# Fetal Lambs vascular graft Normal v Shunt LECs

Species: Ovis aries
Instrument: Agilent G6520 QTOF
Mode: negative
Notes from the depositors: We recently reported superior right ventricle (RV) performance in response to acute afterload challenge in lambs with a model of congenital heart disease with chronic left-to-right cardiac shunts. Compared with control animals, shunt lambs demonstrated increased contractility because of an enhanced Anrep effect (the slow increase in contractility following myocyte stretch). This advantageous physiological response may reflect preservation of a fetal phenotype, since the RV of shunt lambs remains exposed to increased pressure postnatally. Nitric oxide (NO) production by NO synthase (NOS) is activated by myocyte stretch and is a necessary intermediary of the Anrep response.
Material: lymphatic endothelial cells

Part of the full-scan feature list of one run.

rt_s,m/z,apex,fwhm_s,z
1510,276.945,1.8e3,26,-
1511,258.921,2.4e3,10,1
1513,242.966,2.9e3,306,-
1513,436.855,1.8e3,150,-
1514,176.981,1.5e3,42,-
1515,143.107,1.5e3,137,-
1524,252.903,1.6e3,84,-
1525,352.850,1.5e3,10,-
1526,194.880,2.2e3,116,-
1531,235.019,2.1e3,5,-
1532,217.002,3.4e3,258,-
1532,192.888,2.1e3,60,-
1536,192.993,1.7e3,10,-
1536,412.836,1.5e3,7,-
1537,233.924,1.6e3,68,-
1537,352.856,1.5e3,22,-
1541,410.853,1.6e3,215,-
1544,412.829,1.5e3,8,-
1546,263.035,5.7e3,548,-
1547,414.820,1.6e3,38,-
1549,310.896,1.6e3,8,-
1553,196.880,1.6e3,24,-
1556,276.944,1.8e3,121,-
1560,258.919,2.5e3,93,1
1561,244.966,1.6e3,15,-
1562,192.891,1.7e3,9,-
1565,234.921,1.7e3,105,-
1566,233.042,1.6e3,49,-
1569,155.947,3.2e3,218,-
1569,176.980,1.8e3,55,-
1569,192.993,1.5e3,34,-
1570,210.915,1.5e3,46,-
1573,352.856,1.7e3,33,-
1574,258.919,2.8e3,42,-
1574,235.016,1.9e3,18,-
1576,336.898,3.5e3,91,-
1576,438.852,1.6e3,35,-
1576,412.830,1.6e3,38,-
1579,256.899,1.9e3,31,-
1582,292.890,4.5e3,77,-
